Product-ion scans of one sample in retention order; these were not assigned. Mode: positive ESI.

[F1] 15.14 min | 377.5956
strong (>30%): 159.135 171.114 157.087 197.142 251.163 293.165 253.174
medium (5-30%): 254.149 172.164 160.147 183.166 211.115 237.120 185.091 199.144 142.107 195.115 252.153 307.236 129.044 143.005 209.126 173.181 131.120 158.111 294.187 213.107 267.227 223.132 198.194 144.123
weak (<5%): 145.081 147.149 297.139 121.146 205.100

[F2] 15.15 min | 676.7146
strong (>30%): 563.286 336.145 350.180 549.258
medium (5-30%): 463.225 564.255 337.164 218.123 550.235 449.245 232.156 351.119 464.281 354.119 450.198
weak (<5%): 565.323 465.264 368.121 419.132

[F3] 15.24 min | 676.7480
strong (>30%): 563.286 336.143 549.254 350.170 463.242
medium (5-30%): 564.261 337.145 449.244 550.251 218.084 351.162 354.172 464.262 232.102
weak (<5%): 565.245 450.233 250.109 236.036 368.166 481.257 352.167 465.293

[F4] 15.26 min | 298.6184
strong (>30%): 280.025 199.897 252.930 130.991 235.022 271.209 216.053
medium (5-30%): 186.933 201.115 274.741 264.178 251.178 181.022 173.084 283.054 255.239 187.116 284.172
weak (<5%): 221.042 175.137

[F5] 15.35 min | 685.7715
strong (>30%): 640.327
medium (5-30%): 641.322 668.393 214.065 196.024 527.251 515.416 669.346
weak (<5%): 642.371 612.244 677.334 639.580 665.366 273.122 210.089

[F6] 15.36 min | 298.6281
strong (>30%): 279.197 280.303 219.199
medium (5-30%): 125.053 281.071 237.191 186.996 143.022 109.080 296.209 265.237 243.210 123.084 196.240 139.990 254.177
weak (<5%): 261.210 227.115 238.157 279.783

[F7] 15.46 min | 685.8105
strong (>30%): 640.338 641.322
medium (5-30%): 668.385 196.089 669.342 642.288
weak (<5%): 527.250 345.150 427.236 214.113 683.458 445.254 543.544 616.601 614.086 681.960

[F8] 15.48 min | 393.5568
strong (>30%): 268.127 267.165
medium (5-30%): 269.155 335.206 199.094 211.143 251.171 283.249 375.300
weak (<5%): 227.109 323.207 291.243 309.185 223.147 241.167 225.140 209.082 187.090 270.171 265.164 171.087 173.124 336.250 237.088 253.208 377.201 249.158 201.061 349.259 193.089 235.147 310.208 191.193 213.185 134.150

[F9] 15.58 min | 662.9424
strong (>30%): 549.273 336.157
medium (5-30%): 449.273 551.257 550.235 337.142 607.349 354.172 218.120 495.301 450.210 552.252
weak (<5%): 496.267 338.157 467.225 608.343 236.149 618.356 543.377

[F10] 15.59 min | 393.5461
strong (>30%): 268.129 269.180
medium (5-30%): 267.155 335.201 375.285 199.069 227.151 336.211 251.132 181.168 270.128 224.173 155.098
weak (<5%): 121.089 226.080 239.023 171.071 173.093 283.135 281.155 265.117 323.293 291.239 347.132 213.145 211.151 279.214 225.249 133.153 223.204 376.981 187.110 235.285 284.328 349.351 183.178

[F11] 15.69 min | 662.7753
strong (>30%): 336.159 549.246 449.208
medium (5-30%): 550.248 337.198 551.285 218.114 354.120 495.232 450.238 607.350
weak (<5%): 338.135 552.249 496.176 543.325 236.085 219.130

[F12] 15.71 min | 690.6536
strong (>30%): 563.265 350.176 577.269 336.155
medium (5-30%): 463.248 564.306 232.130 351.194 477.270 578.241 368.151 337.173 354.192 464.249 352.204
weak (<5%): 233.102 218.092 250.060 565.293 479.266 481.246 571.322 465.293 579.266 643.286 296.201

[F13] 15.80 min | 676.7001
strong (>30%): 563.263 336.133 350.194 549.273
medium (5-30%): 564.256 463.254 337.141 449.216 218.102 351.185 354.177 550.234 232.114 565.296 368.229 464.201
weak (<5%): 236.122 450.252 632.359 467.222 352.187 481.232

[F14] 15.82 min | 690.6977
strong (>30%): 350.181 563.267 577.271 336.143 463.272
medium (5-30%): 351.154 564.232 477.229 232.136 368.166 578.247 337.138 464.285 579.239 352.135 354.081
weak (<5%): 218.116 565.161 233.091 571.456 481.313 355.091 688.322 250.092 210.146 643.344 671.501 479.216 480.226 478.202 590.291

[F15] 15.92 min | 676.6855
strong (>30%): 563.280 336.161 350.196 549.247
medium (5-30%): 463.246 564.272 337.133 218.127 449.275 550.259 565.260 351.164 354.168 232.091 464.256 368.229
weak (<5%): 450.188 632.366 338.122 369.248 250.256 465.340 352.024

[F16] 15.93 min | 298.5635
strong (>30%): 279.237 213.023 268.281 199.147 241.084
medium (5-30%): 251.147 173.053 220.209 295.346 198.145 132.959 281.989 253.145 254.110 149.111
weak (<5%): 263.137 186.987 180.135

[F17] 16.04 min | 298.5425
strong (>30%): 279.803 255.209 111.142 281.133 121.084 109.144 142.115 113.147 218.991 252.116
medium (5-30%): 181.053 279.129 243.147 215.053 128.146 242.158 159.116 278.927 236.178 254.209 160.198 251.079 158.084 275.768 182.209 100.021
weak (<5%): 200.010 253.123 192.987

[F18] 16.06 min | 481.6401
strong (>30%): 355.183 283.134 465.295
medium (5-30%): 356.179 325.190 239.111 437.354 434.963 408.323 464.856 463.384 464.318 399.255 217.095 453.235 404.432 448.459 459.321
weak (<5%): 272.257 436.358 284.132 326.196 421.165 435.244 466.202 419.355 449.445 353.249 338.417 177.044 436.054 458.008 240.063 423.169 265.210 417.259

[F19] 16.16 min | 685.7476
strong (>30%): 640.325
medium (5-30%): 641.311 668.377 669.328 196.135 214.141
weak (<5%): 427.236 612.394 527.259 642.302 445.054

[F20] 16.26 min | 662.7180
strong (>30%): 549.247 336.163
medium (5-30%): 449.241 550.267 337.179 218.123 354.197 450.262
weak (<5%): 551.232 236.135 196.166

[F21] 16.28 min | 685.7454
strong (>30%): 640.312
medium (5-30%): 641.285 668.356 196.136 669.319 642.270
weak (<5%): 214.125 527.258 427.299 612.263 683.420 445.158

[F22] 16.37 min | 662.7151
strong (>30%): 549.264 336.148 449.230
medium (5-30%): 550.229 337.172 218.102 354.197 450.281
weak (<5%): 338.159 236.083 551.223 467.152 607.296 196.098

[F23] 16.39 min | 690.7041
strong (>30%): 350.176 563.274 577.278 336.159
medium (5-30%): 564.249 463.260 351.196 477.263 232.111 578.260 337.180 354.170 565.334 352.118 368.216 218.064
weak (<5%): 464.215 250.109 643.395 571.302 688.294 579.253 338.146 517.328 210.121 647.321 478.278

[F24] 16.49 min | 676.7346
strong (>30%): 563.267 336.163 350.168 549.259
medium (5-30%): 463.240 564.234 337.182 449.201 218.087 550.263 351.170 565.261 232.104 354.154 464.242
weak (<5%): 450.264 236.118 481.272 338.148 352.170 368.260 219.111

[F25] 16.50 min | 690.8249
strong (>30%): 350.165 563.269 577.274 336.172 463.258
medium (5-30%): 564.234 351.157 477.251 578.261 232.116 368.226 337.185 218.164 464.316 565.255 352.147 250.098 579.295
weak (<5%): 354.155 481.251 571.462 236.104 196.164 688.272 478.313 465.283

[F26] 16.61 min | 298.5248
strong (>30%): 261.241 211.990 250.813 281.117 254.109 198.856 296.272 271.272 266.959 253.121 147.116 240.991 245.238
medium (5-30%): 265.054 114.085 247.053 238.053 268.179 256.303 243.740 251.179 199.056 111.053 242.208 251.039 213.177 108.958 191.205

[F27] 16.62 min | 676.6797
strong (>30%): 563.274 336.155 549.257 350.201
medium (5-30%): 463.266 564.207 337.206 218.041 550.296 449.231 351.202 354.160 232.109 464.230 368.158
weak (<5%): 565.294 450.222 236.084 355.094 576.193

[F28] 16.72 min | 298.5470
strong (>30%): 254.084 265.098 251.169 121.116 278.084 279.080 251.884 282.178 253.198 133.053 193.991 281.057 238.083
medium (5-30%): 280.766 183.115 246.178 222.084 219.240 279.309 173.053 252.205 233.240 107.116 255.178 199.019 270.302 269.174

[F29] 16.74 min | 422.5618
strong (>30%): 336.274 337.245 134.111
medium (5-30%): 148.138 350.247 322.260 377.303 351.200
weak (<5%): 296.156 338.269 162.151 323.282 120.124 210.181 379.324 195.025 176.159 365.294

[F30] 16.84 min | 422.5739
strong (>30%): 336.291 337.277
medium (5-30%): 350.302 148.113 134.162 351.282 322.235
weak (<5%): 296.256 195.139 377.254 338.254 323.321 162.112 364.306 120.116 378.357 379.272

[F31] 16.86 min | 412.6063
strong (>30%): 308.347 280.231
medium (5-30%): 354.300 309.280 366.377 364.331 296.298 126.111 348.348 306.311 281.325 336.289 324.303 395.397 297.286 394.369 367.341
weak (<5%): 380.386 338.249 325.284 238.175 283.199 310.333 365.306 294.182 349.275 350.275 209.183 337.208 196.160 356.116 125.085 397.301 301.939

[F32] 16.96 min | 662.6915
strong (>30%): 549.236 336.153 449.268
medium (5-30%): 550.228 337.173 218.102 354.134 450.236 551.268
weak (<5%): 338.137 236.118 196.097 467.192 543.445

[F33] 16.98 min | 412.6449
strong (>30%): 308.346 309.370 366.353 364.327 296.356 280.217
medium (5-30%): 395.281 394.327 367.396 336.261 301.143 217.099 368.227 354.335 355.420 348.409 324.342 393.187 365.351 340.247 287.241 281.100 343.106 284.154 126.102 396.373 190.991 306.268 391.359 267.110 311.271 231.268 352.320 341.171 297.290 395.415

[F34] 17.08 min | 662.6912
strong (>30%): 549.247 336.168
medium (5-30%): 449.227 337.171 550.238 218.132 354.120 450.192 551.329
weak (<5%): 236.138 543.444 467.267 219.232 338.188

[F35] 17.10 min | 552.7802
strong (>30%): 296.338 534.576 535.554 314.325
medium (5-30%): 297.325 256.293 536.596 315.379

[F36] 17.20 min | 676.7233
strong (>30%): 563.254 336.161 549.262 350.200
medium (5-30%): 463.243 564.270 218.142 337.168 449.258 351.182 550.248 354.129 232.109 368.173 464.263 565.192
weak (<5%): 338.201 236.164 481.246 450.274 196.152

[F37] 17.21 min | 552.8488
strong (>30%): 296.352 534.567 535.547
medium (5-30%): 314.338 536.543 256.265 315.315
weak (<5%): 465.202 298.371

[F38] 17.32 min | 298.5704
strong (>30%): 280.147 280.771 236.837 265.053 186.022 250.040 243.022 253.022
medium (5-30%): 227.084 193.084 254.116 178.115 281.219 236.052 229.240 279.053 234.084 184.116 198.209 226.057 224.960 279.907 251.111
weak (<5%): 139.174

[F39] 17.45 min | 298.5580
strong (>30%): 279.022 254.991 235.147 252.772 253.003 179.959 219.021 251.305 167.053 296.334
medium (5-30%): 213.116 252.053 250.255 265.051 238.148 251.114 253.188 111.049

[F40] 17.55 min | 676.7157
strong (>30%): 563.289 336.132 549.281 350.154
medium (5-30%): 463.254 564.288 449.201 337.116 354.201 351.216 550.279 218.089 232.099
weak (<5%): 368.182 464.279 565.220 250.139 236.147 465.229 338.146 450.248 352.122

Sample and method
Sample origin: Fungi
MS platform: amaZon X
Preparation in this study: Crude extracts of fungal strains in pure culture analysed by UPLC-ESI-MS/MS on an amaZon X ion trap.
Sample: setting: root endosphere isolate; material: crude extract of pure fungal culture; method: UPLC-ESI-MS/MS, amaZon X
Study: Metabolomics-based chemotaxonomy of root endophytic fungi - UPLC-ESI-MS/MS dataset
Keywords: Endophytes, Fungi
